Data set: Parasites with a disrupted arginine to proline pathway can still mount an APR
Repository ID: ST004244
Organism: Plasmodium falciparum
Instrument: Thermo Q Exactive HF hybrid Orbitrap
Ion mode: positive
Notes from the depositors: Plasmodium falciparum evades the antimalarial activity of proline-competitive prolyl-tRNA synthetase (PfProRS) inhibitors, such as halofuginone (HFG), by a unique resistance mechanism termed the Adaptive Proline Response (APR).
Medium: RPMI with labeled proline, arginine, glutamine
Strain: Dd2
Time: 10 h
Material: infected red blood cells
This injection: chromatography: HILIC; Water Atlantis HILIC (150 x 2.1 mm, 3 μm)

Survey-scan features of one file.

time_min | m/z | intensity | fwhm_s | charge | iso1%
0.44 | 198.185 | 1.1e6 | 1 | 1 | 13
0.45 | 123.079 | 9.4e5 | 1 | - | -
0.45 | 196.169 | 7.3e5 | 1 | 1 | 11
0.45 | 212.074 | 5.9e5 | 1 | - | -
0.47 | 194.154 | 2.1e6 | 1 | 1 | 11
0.47 | 171.149 | 1.8e6 | 1 | 1 | 7
0.47 | 199.180 | 3.8e5 | 1 | - | -
0.47 | 212.165 | 3.3e5 | 1 | - | -
0.48 | 141.000 | 3.3e6 | 1 | 1 | 5
0.48 | 100.112 | 1.8e6 | 2 | - | -
0.48 | 145.170 | 1.7e6 | 5 | 1 | 8
0.48 | 116.107 | 4.9e5 | 2 | - | -
0.48 | 231.116 | 1.8e6 | 1 | 1 | 9
0.48 | 118.065 | 1.4e6 | 1 | 1 | 7
0.48 | 77.038 | 9.6e5 | 2 | 1 | 9
0.48 | 212.074 | 7.0e5 | 2 | 1 | 15
0.48 | 210.058 | 3.8e5 | 1 | 1 | 13
0.48 | 215.086 | 3.7e5 | 1 | - | -
0.49 | 163.133 | 1.2e6 | 2 | - | -
0.49 | 279.093 | 8.5e5 | 81 | 1 | 18
0.49 | 171.185 | 8.2e5 | 1 | - | -
0.49 | 215.089 | 6.2e5 | 1 | - | -
0.50 | 173.201 | 9.9e5 | 2 | - | -
0.50 | 169.170 | 7.0e5 | 2 | - | -
0.50 | 118.065 | 1.0e6 | 3 | - | -
0.51 | 197.173 | 4.9e5 | 8 | - | -
0.51 | 199.189 | 4.5e5 | 2 | - | -
0.52 | 100.075 | 3.2e6 | 2 | - | -
0.53 | 173.201 | 1.1e6 | 2 | - | -
0.53 | 163.133 | 1.0e6 | 3 | 1 | 10
0.53 | 216.085 | 8.4e5 | 23 | - | -
0.53 | 141.000 | 6.5e5 | 4 | - | -
0.54 | 128.143 | 2.9e6 | 5 | - | -
0.55 | 103.131 | 2.5e6 | 2 | 1 | 3
0.55 | 173.201 | 1.3e6 | 1 | 1 | 11
0.55 | 169.170 | 8.9e5 | 8 | 1 | 11
0.55 | 116.107 | 4.3e5 | 4 | 1 | 9
0.56 | 128.143 | 3.0e6 | 3 | 1 | 9
0.56 | 171.185 | 2.4e6 | 11 | 1 | 11
0.56 | 100.112 | 1.7e6 | 6 | - | -
0.56 | 118.123 | 1.6e6 | 10 | 1 | 7
0.56 | 103.131 | 2.7e6 | 3 | - | -
0.56 | 158.027 | 1.3e6 | 1 | - | -
0.56 | 146.154 | 7.1e5 | 5 | - | -
0.57 | 118.065 | 5.6e5 | 2 | - | -
0.58 | 100.075 | 3.1e6 | 4 | 1 | 6
0.58 | 146.154 | 6.9e5 | 3 | 1 | 9
0.58 | 194.154 | 3.7e5 | 11 | - | -
0.59 | 158.027 | 1.5e6 | 3 | - | -
0.60 | 163.133 | 7.8e5 | 2 | - | -
0.60 | 125.090 | 3.6e5 | 8 | - | -
0.62 | 75.100 | 1.5e6 | 2 | - | -
0.63 | 158.027 | 1.3e6 | 4 | - | -
0.63 | 118.065 | 5.6e5 | 3 | - | -
0.64 | 146.154 | 5.9e5 | 7 | - | -
0.64 | 100.112 | 1.3e6 | 4 | - | -
0.65 | 100.076 | 3.0e6 | 5 | - | -
0.65 | 186.221 | 1.7e6 | 6 | - | -
0.65 | 145.170 | 9.6e5 | 2 | - | -
0.65 | 173.201 | 8.6e5 | 9 | - | -
0.65 | 118.065 | 5.0e5 | 1 | - | -
0.66 | 128.143 | 1.8e6 | 3 | - | -
0.67 | 118.065 | 5.3e5 | 6 | - | -
0.71 | 125.090 | 4.6e5 | 2 | - | -
0.72 | 128.143 | 1.4e6 | 9 | - | -
0.72 | 145.170 | 8.7e5 | 4 | - | -
0.72 | 195.088 | 7.4e5 | 10 | - | -
0.72 | 169.170 | 4.1e5 | 2 | - | -
0.74 | 186.221 | 1.5e6 | 17 | - | -
0.74 | 125.090 | 4.6e5 | 3 | 1 | 4
0.76 | 100.075 | 2.8e6 | 3 | 1 | 6
0.76 | 116.107 | 3.3e5 | 7 | - | -
0.77 | 145.170 | 7.8e5 | 3 | - | -
0.78 | 118.065 | 4.8e5 | 1 | - | -
0.79 | 169.170 | 3.8e5 | 4 | - | -
0.80 | 118.065 | 5.0e5 | 2 | - | -
0.81 | 125.090 | 5.1e5 | 1 | - | -
0.81 | 141.000 | 4.0e5 | 2 | - | -
0.81 | 145.170 | 6.4e5 | 2 | - | -
0.82 | 195.087 | 8.1e5 | 4 | - | -
0.82 | 169.170 | 3.6e5 | 4 | - | -
0.82 | 196.169 | 3.1e6 | 11 | - | -
0.82 | 100.075 | 2.9e6 | 3 | - | -
0.82 | 145.170 | 7.6e5 | 3 | - | -
0.83 | 163.133 | 6.2e5 | 3 | - | -
0.83 | 118.065 | 5.3e5 | 3 | - | -
0.84 | 158.027 | 1.1e6 | 2 | - | -
0.85 | 195.087 | 8.3e5 | 1 | - | -
0.86 | 100.076 | 2.5e6 | 1 | - | -
0.87 | 75.100 | 9.6e5 | 1 | - | -
0.88 | 201.232 | 2.4e6 | 29 | - | -
0.88 | 195.087 | 8.6e5 | 3 | - | -
0.88 | 125.090 | 6.7e5 | 5 | - | -
0.88 | 75.100 | 9.1e5 | 1 | - | -
0.88 | 163.133 | 5.8e5 | 3 | - | -
0.90 | 118.065 | 4.9e5 | 2 | - | -
0.92 | 216.085 | 6.6e5 | 1 | - | -
0.92 | 141.000 | 4.3e5 | 2 | - | -
0.93 | 100.075 | 2.8e6 | 1 | - | -
0.93 | 145.170 | 5.9e5 | 16 | - | -
